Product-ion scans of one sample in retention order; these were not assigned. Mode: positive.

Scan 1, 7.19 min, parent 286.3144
x = np.array([93.0731, 130.1205, 137.0579, 138.9658, 139.0057, 145.1017, 154.9541, 157.0621, 157.9789, 168.9912, 181.0756, 205.0088, 216.8826, 231.0136])
intensity = np.array([500, 533, 511, 999, 488, 500, 588, 477, 500, 621, 533, 566, 500, 488])

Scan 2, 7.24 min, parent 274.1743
x = np.array([99.0472, 118.9173, 128.0852, 136.9300, 143.9365, 154.9417, 162.9454, 177.0879, 198.9277, 198.9642, 226.9358, 242.1375, 272.2973, 274.1769])
intensity = np.array([342, 545, 384, 845, 370, 999, 580, 349, 356, 377, 384, 412, 426, 412])

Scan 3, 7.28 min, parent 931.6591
x = np.array([106.9949, 153.1680, 312.3199, 448.3341, 466.3303, 467.3281, 468.3397])
intensity = np.array([49, 51, 58, 42, 999, 352, 120])

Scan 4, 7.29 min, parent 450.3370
x = np.array([107.0814, 120.0202, 164.0499, 165.0303, 166.0520, 304.1608, 309.2603, 376.3033, 383.2249, 413.2854, 432.3270, 433.3158, 447.2893, 448.2982])
intensity = np.array([414, 520, 406, 674, 422, 398, 487, 414, 471, 390, 999, 520, 569, 520])

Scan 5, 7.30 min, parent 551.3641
x = np.array([180.0994, 184.0693, 200.0522, 210.0950, 263.2258, 283.7342, 291.1237, 461.2310, 461.2600, 479.2454, 481.2548, 504.2759, 549.2844, 551.3568])
intensity = np.array([238, 385, 243, 339, 261, 243, 280, 999, 252, 495, 312, 651, 307, 674])

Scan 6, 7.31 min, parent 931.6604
x = np.array([142.0232, 198.0586, 255.8546, 393.3143, 423.2705, 463.3428, 465.3328, 466.3318, 467.3368, 468.3324, 479.7527, 606.3704, 728.2373, 781.7571])
intensity = np.array([112, 131, 100, 100, 105, 117, 100, 999, 286, 188, 119, 107, 112, 119])

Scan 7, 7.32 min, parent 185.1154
x = np.array([100.9600, 114.9546, 116.9693, 120.9284, 128.9653, 139.9507, 144.9604, 158.0916])
intensity = np.array([339, 220, 999, 330, 279, 296, 203, 288])

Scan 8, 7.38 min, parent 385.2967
x = np.array([109.1000, 121.0641, 121.0860, 141.0878, 177.1600, 206.1989, 243.1266, 249.0839, 291.2631, 325.1539, 329.1750, 350.1951, 372.3802, 385.2918])
intensity = np.array([143, 134, 126, 148, 117, 123, 123, 120, 126, 114, 134, 151, 143, 999])

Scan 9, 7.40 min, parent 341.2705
x = np.array([59.8997, 106.0869, 131.0872, 133.0646, 139.0080, 153.0867, 162.9937, 165.1274, 183.1114, 184.1177, 215.1129, 239.0073, 324.3611, 341.2655])
intensity = np.array([363, 429, 462, 644, 380, 487, 438, 454, 371, 388, 371, 388, 570, 999])

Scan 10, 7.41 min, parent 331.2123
x = np.array([110.1073, 161.0834, 173.1318, 195.0949, 237.0023, 239.1181, 245.1884, 283.6854, 284.1701, 290.2075, 293.2023, 299.9442, 329.1906, 331.2076])
intensity = np.array([408, 408, 391, 391, 391, 443, 391, 878, 686, 452, 521, 556, 391, 999])

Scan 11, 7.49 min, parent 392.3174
x = np.array([105.0766, 119.0882, 149.0211, 150.0216, 155.0904, 168.9628, 249.1561, 262.1740, 276.1901, 309.1693, 310.1430, 323.1436, 390.2338, 390.3024])
intensity = np.array([486, 513, 725, 398, 442, 460, 539, 999, 619, 424, 433, 424, 645, 716])

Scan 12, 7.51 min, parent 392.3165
x = np.array([149.0251, 150.0264, 150.0885, 150.9762, 183.1275, 193.0847, 211.1989, 250.1718, 261.0185, 262.1768, 264.1857, 265.1170, 276.1913, 390.2433])
intensity = np.array([739, 410, 575, 445, 370, 329, 370, 329, 322, 999, 335, 335, 581, 465])

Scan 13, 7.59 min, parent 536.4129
x = np.array([130.1209, 149.0990, 155.0704, 165.1325, 192.0749, 209.1070, 210.0906, 223.1499, 368.9008, 371.8578, 447.2852, 473.2266, 493.2464, 534.4019])
intensity = np.array([999, 281, 297, 373, 275, 259, 529, 265, 286, 270, 308, 259, 281, 319])

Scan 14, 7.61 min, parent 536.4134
x = np.array([90.9786, 130.1224, 175.1339, 177.1600, 182.0866, 233.1542, 234.0820, 264.1598, 351.1528, 384.2917, 401.3196, 423.4503, 475.3202, 533.3232])
intensity = np.array([228, 999, 274, 224, 192, 210, 201, 196, 255, 210, 228, 201, 274, 278])

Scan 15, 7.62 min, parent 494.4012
x = np.array([119.0860, 137.0555, 138.0733, 162.0928, 168.0855, 191.1673, 242.1716, 267.1051, 288.1666, 289.9227, 331.1856, 418.1997, 491.3721, 494.3981])
intensity = np.array([298, 562, 351, 298, 999, 291, 417, 291, 351, 291, 311, 298, 483, 820])

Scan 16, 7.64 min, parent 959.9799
x = np.array([104.1077, 226.9525, 327.1733, 329.2544, 331.2255, 333.1881, 333.2444, 335.1491, 337.1269, 339.2534, 529.8197, 578.7941, 867.8439, 878.7012])
intensity = np.array([463, 546, 690, 453, 999, 422, 669, 402, 463, 463, 412, 381, 494, 402])

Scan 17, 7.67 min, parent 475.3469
x = np.array([92.0544, 121.1014, 134.0963, 165.0687, 258.1071, 308.1134, 319.0601, 337.2002, 377.2779, 407.2346, 409.1567, 421.2337, 473.2854, 473.3411])
intensity = np.array([874, 910, 910, 963, 803, 803, 839, 803, 874, 892, 820, 839, 999, 892])

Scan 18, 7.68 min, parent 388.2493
x = np.array([163.1106, 168.1488, 172.1651, 174.1424, 176.1072, 194.1121, 203.1749, 217.1934, 276.1172, 323.0827, 327.1559, 333.2787, 341.1736, 342.1815])
intensity = np.array([494, 560, 538, 593, 494, 582, 516, 571, 911, 615, 538, 999, 834, 659])

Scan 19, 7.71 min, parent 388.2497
x = np.array([111.8938, 112.1234, 124.9956, 147.0163, 149.0208, 172.8865, 191.0407, 216.1073, 239.0841, 241.1783, 282.8865, 331.2696, 341.1781, 388.2481])
intensity = np.array([292, 323, 396, 323, 274, 329, 274, 311, 292, 274, 280, 335, 999, 286])

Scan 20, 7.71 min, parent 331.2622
x = np.array([105.0745, 107.0875, 109.1008, 141.1255, 169.0998, 171.0985, 177.0301, 195.1477, 200.0154, 204.1376, 211.0253, 229.0665, 305.2133, 329.2000])
intensity = np.array([613, 911, 631, 543, 719, 771, 753, 701, 701, 999, 771, 719, 631, 701])

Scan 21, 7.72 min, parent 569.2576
x = np.array([104.1057, 124.0849, 137.0578, 165.0915, 184.1253, 197.1155, 265.1278, 293.1306, 313.1996, 325.6706, 341.1754, 359.1719, 367.2321, 399.2254])
intensity = np.array([756, 648, 675, 648, 689, 662, 756, 675, 810, 648, 999, 716, 662, 648])

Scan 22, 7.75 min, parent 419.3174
x = np.array([171.1190, 181.1259, 184.9712, 204.8943, 247.1018, 249.1490, 276.1411, 293.2492, 303.1853, 309.2033, 357.3176, 363.2525, 364.2888, 417.2973])
intensity = np.array([749, 716, 765, 832, 799, 749, 849, 782, 749, 765, 999, 765, 732, 782])

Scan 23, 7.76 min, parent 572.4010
x = np.array([135.0818, 155.0973, 157.1040, 207.1454, 215.1211, 221.1122, 262.1748, 263.1249, 277.1375, 295.1404, 348.2005, 374.3018, 423.2403, 513.0980])
intensity = np.array([446, 504, 999, 592, 466, 708, 699, 466, 572, 553, 543, 727, 466, 466])

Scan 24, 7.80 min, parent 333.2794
x = np.array([100.0878, 108.0473, 109.1049, 173.0644, 183.1193, 190.9801, 224.1264, 233.9327, 272.8803, 284.1565, 296.1951, 306.0865, 317.1714, 331.2036])
intensity = np.array([143, 153, 150, 156, 166, 160, 999, 156, 150, 143, 160, 150, 228, 205])

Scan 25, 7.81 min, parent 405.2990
x = np.array([113.0589, 123.1157, 125.1335, 131.0848, 132.9921, 147.0669, 209.0464, 229.1718, 263.1222, 293.1714, 318.1715, 335.1909, 403.1995, 403.2826])
intensity = np.array([738, 651, 666, 651, 651, 681, 651, 738, 666, 681, 681, 796, 724, 999])

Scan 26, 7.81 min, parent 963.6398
x = np.array([331.2215, 331.2594, 333.2747, 334.2058, 334.2769, 335.1476, 335.1772, 335.2170, 335.2563, 337.1537, 535.3171, 586.4657, 653.3430, 654.3467])
intensity = np.array([116, 134, 999, 89, 339, 109, 77, 202, 140, 80, 89, 75, 182, 76])

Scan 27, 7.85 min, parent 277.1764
x = np.array([119.0839, 140.0873, 143.0914, 144.0953, 157.0994, 168.0922, 181.0516, 196.1195, 208.1270, 211.1293, 223.1591, 231.0925, 233.1302, 275.1574])
intensity = np.array([999, 533, 633, 666, 910, 544, 766, 733, 577, 677, 599, 843, 988, 910])

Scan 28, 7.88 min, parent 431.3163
x = np.array([133.0521, 177.1338, 187.0485, 209.1160, 232.9359, 247.2061, 303.1814, 322.8936, 332.1975, 337.2627, 345.1965, 358.1813, 365.6707, 373.3123])
intensity = np.array([732, 766, 999, 716, 766, 732, 899, 699, 749, 732, 716, 716, 782, 732])

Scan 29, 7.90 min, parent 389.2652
x = np.array([91.0319, 119.0861, 130.9253, 164.9767, 214.0082, 219.1427, 241.8591, 255.1166, 308.9316, 329.2439, 331.2730, 343.1926, 344.1963, 361.2081])
intensity = np.array([428, 466, 457, 419, 438, 438, 419, 523, 419, 866, 552, 989, 590, 999])

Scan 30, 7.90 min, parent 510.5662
x = np.array([123.1182, 179.1766, 221.1123, 254.2789, 254.3130, 255.2851, 258.2751, 275.0815, 289.0020, 291.1546, 293.1413, 319.1811, 326.6776, 510.5619])
intensity = np.array([158, 186, 176, 376, 158, 158, 289, 176, 208, 155, 186, 172, 190, 999])

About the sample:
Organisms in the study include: Acropora, Porites
Instrument: maXis
Sample: setting: Malden island; extract: 70% methanol; material: coral or algae tissue disc; method: maXis qTOF positive mode; transect sample: B
Title: Southern Line Islands Coral Interactions metabolome
